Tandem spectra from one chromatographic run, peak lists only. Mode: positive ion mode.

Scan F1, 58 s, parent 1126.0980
strong (>30%): 205.0965 203.0595 159.0872
medium (5-30%): 188.0712 944.9905 153.0554 737.0480 965.7526 923.9882 899.4456 840.1860 867.8416 923.0218 870.3470 922.0137 590.1194 523.7115 943.9958 310.9678 1034.9425 679.3281 760.4162

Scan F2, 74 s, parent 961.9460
strong (>30%): 959.9641
medium (5-30%): 320.1068 673.9080 840.3363 306.8542 843.2756 873.6386 467.2964 650.9801 609.7404 806.8215 820.1274 940.2003 348.9453 590.8983 957.9754
weak (<5%): 389.0826 668.2211

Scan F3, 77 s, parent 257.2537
strong (>30%): 139.1072 125.0917 219.2036 143.0217 233.9796 125.1318 167.1575 109.1114 171.0709 219.1082 137.1307 137.0957 193.0497 153.1269 135.1104 165.1615 163.1445 198.9989 211.9410 123.1118 213.9858 115.0060 126.0910 255.1245 199.9265 213.0638 237.2188 238.2258

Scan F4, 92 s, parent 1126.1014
strong (>30%): 188.0688 205.1014 921.9974 465.0057
medium (5-30%): 189.0826 623.0270 688.5409 929.4956 190.0719 251.1117 206.0959 541.8432 877.9379 384.1710 943.9786 851.3221 905.8196 923.0143 923.0808 207.1039 1104.8514 910.8583 203.0453 920.0779 843.4370 944.1829 923.9941 925.0350

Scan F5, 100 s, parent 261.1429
strong (>30%): 244.1166 203.0594 253.9359 244.1401 218.0075 261.1425 244.0281 245.1248 188.0658 235.2384 120.0808
medium (5-30%): 198.1134 216.1074 243.9535 132.0968 246.7687

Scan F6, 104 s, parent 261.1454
strong (>30%): 132.1016 150.9328 244.1152 134.1127 190.0580 145.0831 215.0875 198.1097 193.8329 142.0473 216.1484 130.0527 169.1058 196.0309 243.0373 213.0869 215.1430 153.0110 245.0996 244.9866 218.9725 237.7544
medium (5-30%): 160.0903 217.1503

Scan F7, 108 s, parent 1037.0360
strong (>30%): 542.1116 944.0054 313.9333 646.3564 557.3895 852.2742 907.8748 630.8505 893.2953 949.1119
medium (5-30%): 785.8715 943.9668 936.4497 719.1802 944.3169 285.0438 977.5268 806.1649 943.5770 689.8728 727.9548 962.5567 945.0081 945.9077 494.9666

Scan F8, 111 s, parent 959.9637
strong (>30%): 959.9740 335.1827 299.2079 695.9457 719.8858 949.9656 793.0977
medium (5-30%): 828.6077 368.1220 720.1475 833.1284 916.8635 511.6798 878.7878 716.1047 733.1362 718.4927 717.8740 951.6962 699.4365 839.5922 957.0394 719.5174 958.1171 722.4406 779.3359

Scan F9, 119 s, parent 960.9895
strong (>30%): 711.0970 804.4667 666.1038 580.1497 489.9107 600.3269 958.7527 305.1068 766.8467 695.3007 834.7903 960.9988 694.7288 365.1346 958.0072 720.9549 581.2288 703.2269 657.7573 948.8994 946.3996 456.0628
medium (5-30%): 625.5891 878.1456 702.5831

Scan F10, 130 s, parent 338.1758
strong (>30%): 119.0102 136.0745 273.1214 295.1693 335.8533 121.0424 147.0146 295.1341 127.0403 299.1905 232.8878 273.1609 226.2028 292.0047 294.9164 257.0793
medium (5-30%): 297.8700 147.0846 88.1005

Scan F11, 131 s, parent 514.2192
strong (>30%): 110.0728 505.2127 148.0593 235.0926 514.2184 496.2126 183.1142 440.7040 217.0847 487.6995 441.1977 211.1084 507.8960 167.0906 236.1159
medium (5-30%): 506.2198 500.8961 512.2247 498.2137 290.1339 397.1847 328.1076 400.6643 497.0194 250.0910 326.1406 298.1299 401.1645

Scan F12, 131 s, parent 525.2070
strong (>30%): 525.2103
medium (5-30%): 211.1160 523.0197 514.0055 313.1020 505.7453 523.5751 219.0817 491.2106 306.8577 319.1389 239.1222 297.1320 405.2048 237.0769 458.2240 454.1092 245.1957 519.6613 522.7602 271.1090 156.0792 379.1786 390.1039 178.0734 349.1461 523.2791 382.1959

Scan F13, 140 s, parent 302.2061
strong (>30%): 205.0965 259.1099 287.1313 288.1373 238.1231 283.1221 80.0190 227.0630 199.1787 157.1353 285.1451 116.0693 131.0718 195.1100 299.1942 133.0571 300.1279 226.0983 273.1020 286.1292 125.9213 189.1211 252.0970 285.1719 287.3608 230.0357 286.3259 89.1086

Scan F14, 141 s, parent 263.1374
strong (>30%): 263.1400 116.0706
medium (5-30%): 120.0843 261.1192 217.0332 166.0834 91.0523 123.0787 144.1020 218.9491 261.0710 243.0686 118.0741 228.1408 239.1469 170.0595 233.0733 215.0060 137.0421 219.9250 228.1648 112.0898 130.0529 205.0412 123.1206 135.0919 149.1314 235.0403

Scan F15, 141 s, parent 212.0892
strong (>30%): 212.0924 172.8012 186.1168 177.1636
medium (5-30%): 195.1238

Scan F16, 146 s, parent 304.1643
strong (>30%): 238.0780 143.1207 285.1669 169.0440 191.9536 220.0657 205.0923 151.0385
medium (5-30%): 296.1862 127.0376 173.1128 205.0982 147.0365 188.0771 285.1082 170.0729 220.0197 271.1093 244.1219 285.1354 178.0869 286.1745 121.0404 137.0586 287.1349 288.9522 288.1611 285.2426

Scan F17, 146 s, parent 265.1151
strong (>30%): 263.1371 116.0704 265.1152 112.0436 110.9822 227.1711 121.0872 140.0667 136.9351 203.1052 120.0864 148.0810 206.0944 221.1104
medium (5-30%): 166.0838 131.0787 167.9022 250.9607

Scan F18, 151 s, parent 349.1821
strong (>30%): 349.1833
medium (5-30%): 215.1110 340.6889 307.2447 220.0637 306.7565 312.1588 116.0477 129.1013 332.1977 225.0847 252.1505 306.2303 185.1243 203.0681 236.1064 240.1512 131.9276 154.8532 215.0264 217.1006 227.0478 241.0681 185.0701 187.1086 205.1067 247.1536 249.0910

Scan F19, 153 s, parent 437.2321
strong (>30%): 437.2281 435.7184 99.0926 433.1837 385.2526 359.1652 430.1898 139.8971 259.1560
medium (5-30%): 293.1045 113.0740 159.1099 385.1393 380.2336 416.2405 435.3197 417.1790 239.0146 197.1670 435.2408 348.1688 420.1478 197.0804 231.7929 249.2043 435.1993 121.0381 383.8358

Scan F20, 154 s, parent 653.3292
strong (>30%): 550.2949 649.8034 635.6602 595.7761 457.7220 651.0063 509.5217 266.0959 485.7347 650.9708 651.3111 315.1448 458.1906 216.0992 241.0716 349.9205 651.2298 425.1688 393.2003 519.8662 362.0645 409.2136 243.9541 435.0503 473.2272 181.1036 431.9879 446.8063

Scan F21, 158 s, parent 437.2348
strong (>30%): 437.2395 435.2186 423.7495 390.3791 433.2623 406.7407 328.1797 323.1836 277.1061 383.9293 348.7594 201.0509 218.0753 413.8562
medium (5-30%): 394.6851 317.1828 369.9648 143.0574 434.4562 434.3359 286.1439 435.2605 378.7563 427.8399 275.1086 399.2454 432.1486

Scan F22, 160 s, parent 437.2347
strong (>30%): 437.2316 387.8584 259.1577
medium (5-30%): 433.7345 342.7234 391.2367 92.0024 217.0683 136.0745 189.1948 329.1899 418.1061 334.6980 387.2354 428.7129 435.2238 224.1093 257.1431 407.6884 434.6759 394.1513 263.1200 435.2861 348.1908 288.0593

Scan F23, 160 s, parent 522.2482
strong (>30%): 160.0904 453.2526 519.6066 490.4973 113.9645 195.1264 498.2846 519.6566 313.1758 248.0962 364.9173 224.1659 421.2578 509.2423 295.1898 480.4975 302.1273 337.1530 407.0818 457.7510 373.1950 442.7130 462.8537 520.6370 217.1357 221.1397 318.1298 183.1446

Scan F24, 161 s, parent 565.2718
strong (>30%): 529.2968 245.0896 314.1663 269.1397 229.0194 366.1541 426.4001 562.2617 110.0698 209.0879 563.0240 557.6061 563.3278 316.1591 136.0768 249.1224 327.0917 336.1634 310.0980 457.1977 485.3392 518.2828 537.2064 359.0971 409.2250 563.1421 344.2173 378.1328

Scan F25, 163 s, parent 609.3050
strong (>30%): 609.3121 402.1657 380.2607 429.1872 604.3219 554.6073 545.2587 175.1007 555.8032 247.1443 607.6290 147.0766 251.1321 245.0119 607.3104 250.0721 534.9671 571.2668 158.9969 255.1555 435.9552 550.4529 237.0156 505.8796 601.2776 266.1086 389.1925 515.7307

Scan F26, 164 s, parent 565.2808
strong (>30%): 565.2811
medium (5-30%): 537.7786 324.1861 538.7668 492.2697 530.7034 110.0739 159.0923 557.2631 506.2690 530.1351 383.1925 475.1897 137.0817 488.1055 194.0825 205.0865 213.1684 389.1452 562.3914 211.1189 249.1224 468.8205 362.1017 469.1049 563.3686 346.0364 378.0863

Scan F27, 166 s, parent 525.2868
strong (>30%): 525.2854 523.2676 120.0779 503.2506 502.1082 336.0940 509.0716 522.2631 447.2599 237.1043 241.0738 267.1483 523.6067 443.1905 344.1840 457.7126 143.9944 453.2653 495.9948 220.0666 248.7204 293.1212 509.6196
medium (5-30%): 460.1003 139.0836 491.4883 522.1259 308.1104

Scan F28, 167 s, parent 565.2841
strong (>30%): 565.2877
medium (5-30%): 159.0797 520.4192 440.9937 560.2365 561.5233 125.8676 549.1227 562.0800 497.0193 562.5142 554.2228 562.9816 314.0817 554.7571 465.7529 114.0900 242.9289 563.0288 470.1228 137.0700 184.9591 430.1855 559.1535 287.1514 342.1747 357.4283 535.5287

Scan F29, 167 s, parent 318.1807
strong (>30%): 318.1805 142.0677 315.7028 205.1010 206.0997 231.1054 132.0762 147.0605 245.1956 244.0905 271.1974 158.1278 188.0795 247.2412 130.0642 143.0621 146.0533 316.1366 159.0847 263.0782 272.0798 166.0836 316.2441 261.1352 291.3215
medium (5-30%): 316.2193 273.1544 301.1543

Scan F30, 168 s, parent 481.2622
strong (>30%): 481.2613
medium (5-30%): 455.7645 131.0876 474.6995 467.7608 436.1003 267.0735 474.8903 441.4617 297.1010 479.7386 391.1697 136.0675 289.1615 291.1346 221.0746 280.1757 298.2170 311.1819 375.1932 412.1087 315.8371 404.7840 148.9369 282.1781 319.1494 365.0617 176.9834

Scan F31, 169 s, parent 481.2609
strong (>30%): 481.2621
medium (5-30%): 474.6779 307.1505 247.1504 275.8022 267.1126 151.0356 354.1771 181.0524 374.7231 474.2357 303.1107 279.1659 129.1126 301.1491 159.0697 305.1064 300.2656 74.9666 266.1571 461.2495 479.2244 442.2484 262.1138 421.8218 310.1015 227.1947 331.1718

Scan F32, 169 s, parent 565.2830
strong (>30%): 565.2823
medium (5-30%): 497.5341 453.1891 501.0519 410.9096 503.2372 563.7540 452.1940 558.5841 233.0853 481.5626 445.2671 514.2639 189.0580 112.0413 425.8496 558.2737 563.6003 237.0860 309.0370 346.1845 563.6664 201.1243 270.0482 335.1169 527.2977 540.0102 155.0687

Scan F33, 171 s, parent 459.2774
strong (>30%): 241.0693 459.2794 177.1119
medium (5-30%): 129.1036 441.7507 399.6989 457.1724 165.0618 175.1033 133.0901 433.0884 312.1765 104.0732 327.1962 361.1784 441.2614 252.1443 207.1184 239.0915 274.1422 290.0492 178.1850 343.2286 351.9409 309.1841 221.1428 242.0734 332.0890

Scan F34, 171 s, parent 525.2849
strong (>30%): 525.2885 522.2477 523.2690 522.7967
medium (5-30%): 484.4980 257.9993 523.1699 426.0480 307.1087 509.7548 220.0699 475.0251 433.9711 485.9491 420.2008 230.1202 441.2655 493.1490 223.9813 249.1226 480.9953 513.2658 110.8522 209.0132 213.0697 332.1216 463.7794 466.2515

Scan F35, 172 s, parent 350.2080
strong (>30%): 185.1277 120.0809 237.1224 350.2046 335.1391 157.1527 121.0753 311.0837 327.1674 199.1458 303.0727 157.1287 321.0903 305.1204 330.1766
medium (5-30%): 169.1008 348.1956 186.1335 215.0352 169.1318 239.1315 294.9541 122.0342 158.1373 263.1428 181.0524 241.0655 124.0920

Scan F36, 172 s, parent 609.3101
strong (>30%): 609.3028
medium (5-30%): 246.1221 606.5256 520.7690 603.2948 421.7075 533.6099 605.9522 189.0909 516.0380 537.6080 607.3030 552.7667 258.1016 191.0418 535.7499 604.3267 185.1703 599.2928 275.0459 129.1013 286.1877 558.5091 589.9359 594.3819 597.4088 303.0484 445.2714

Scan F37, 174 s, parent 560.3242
strong (>30%): 560.3298 543.3004 558.7630 480.9078 470.7013 556.9485 243.1275 426.2153 547.3426 552.5467 417.9027 494.2589 298.2206 481.7767 349.1906 434.8960 217.1006 544.3042 270.1398 284.1979 485.8831 497.2812 245.0803 246.1471 300.1450 428.2228 441.2110 425.1312

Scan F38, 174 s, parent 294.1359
strong (>30%): 294.1393 173.9989 207.9814 290.2626 252.2169 98.9757 145.0712 169.0697 173.1336 175.0732 205.0868 292.1544 116.0520 211.0553
medium (5-30%): 254.0471 159.0647 170.9772 218.0724 235.1532 199.1758 199.1561

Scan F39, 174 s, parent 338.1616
strong (>30%): 338.1608
medium (5-30%): 241.0712 238.1844 335.6528 236.9022 316.2016 121.0862 139.9959 299.0701 224.1719 140.8260 311.1859 336.2182 224.9922 237.0799 99.9722 336.1927 253.1502 299.1871 194.1131 276.0832 262.1267 96.8840 318.0802

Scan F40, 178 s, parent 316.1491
strong (>30%): 316.1481
medium (5-30%): 132.0831 115.0594 149.0610 310.6909 278.1110 209.1312 262.9138 301.1490 218.9492 130.0688 178.0204 285.2257 174.9401 275.1285 212.0802 228.1649 252.1285 314.1736 279.1176 117.0556 213.1598 76.0181 257.1816 273.1678 170.9643 170.0832 314.2971

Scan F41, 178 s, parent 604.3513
strong (>30%): 604.3533 587.3267 393.7053 600.8386 589.3441 221.1458 386.1986 569.8835 600.3265 277.1857 602.2823 601.6177 263.1333 465.7962 541.2369 305.1563 588.3471 519.9656 181.1034 571.8713 589.4045 161.0111 286.1441 397.2636 284.1578 292.1206 577.9223 476.7880

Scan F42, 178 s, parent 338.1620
strong (>30%): 338.1622
medium (5-30%): 336.1990 93.0632 267.1291 336.2303 146.0943 247.1350 171.1101 211.1393 263.1559 187.0521 287.1449 121.0841 138.0833 210.1023 120.0810 282.0782 97.9666 155.0639 289.1703 323.1480 258.1497 295.1696 319.1642 321.1636 253.0933 166.0837 243.1370

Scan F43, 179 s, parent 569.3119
strong (>30%): 569.3143
medium (5-30%): 567.3038 543.7773 567.5246 459.7422 497.2771 307.1059 454.5336 195.0377 136.0770 129.1081 429.1090 303.1698 252.1759 566.2814 293.1522 223.0976 319.2208 489.2102 512.1934 130.1028 133.1558 292.1104 335.1354 263.1397 505.2622

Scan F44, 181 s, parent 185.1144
strong (>30%): 185.1147 151.0747
medium (5-30%): 143.9371 183.0907 141.9534 169.0857 183.1850 86.9405 159.9721

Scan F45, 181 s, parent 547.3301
strong (>30%): 547.3275 544.2921 283.1888 499.6584 517.0601 545.6721 110.0718 256.0814 193.1049 527.0006 545.2584 177.1123 298.2102 308.1559 327.2068 545.8022 111.0513 149.0730 353.2113 498.2580 434.1865 532.2405 541.5792
medium (5-30%): 271.1122 397.2394 441.7127 545.2039 350.9631

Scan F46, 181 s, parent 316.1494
strong (>30%): 316.1464
medium (5-30%): 244.7750 301.1564 219.1169 203.1021 274.1091 283.1184 106.0602 259.0968 283.1586 115.0721 305.0890 130.0687 155.0836 159.0910 298.1999 117.0609 296.2098 170.0661 132.0831 177.0602 302.1497 142.0640 144.0828 239.0606 302.1896 213.1422 261.1255

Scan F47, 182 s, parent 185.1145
strong (>30%): 185.1128
medium (5-30%): 98.9677 164.9440 117.8794 109.0676
weak (<5%): 145.1166

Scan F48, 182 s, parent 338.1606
strong (>30%): 338.1599
medium (5-30%): 241.0717 299.1972 155.0761 313.1475 251.1400 336.1863 87.0147 260.1967 268.9959 333.1703 320.1883 171.1150 206.0911 209.0417 217.1151 301.8712 121.0314 139.1164 219.0933 312.0742 283.1451 284.0702 293.1689 315.3349
weak (<5%): 157.0877

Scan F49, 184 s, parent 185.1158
strong (>30%): 185.1171 141.9589
medium (5-30%): 141.0930 112.9490 183.0934 149.1289 167.0545 131.1286 115.0550 145.1023 139.0719 166.0964 97.0996

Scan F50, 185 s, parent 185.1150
strong (>30%): 185.1155
medium (5-30%): 133.1075 97.9685 141.9605 125.9805 127.0695 120.0962 151.1140 121.0293 163.1241 127.0965 163.0047
weak (<5%): 165.9862 162.0000

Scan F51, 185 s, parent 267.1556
strong (>30%): 267.1581 265.1387
medium (5-30%): 143.0598 95.9128 189.0635 209.1081 260.9713 128.9611 229.2153 265.0900 195.0932 98.9263 250.2515 236.0850 243.8636 207.1900 169.1008
weak (<5%): 262.9362 220.9415

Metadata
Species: Homo sapiens
Mass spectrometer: maXis
Preparation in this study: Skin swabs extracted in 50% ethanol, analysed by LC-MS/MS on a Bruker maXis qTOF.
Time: day 6
Material: facial skin swab
Dataset: 3D molecular analysis of skin surface Time Course -man-Face. MS/MS Data
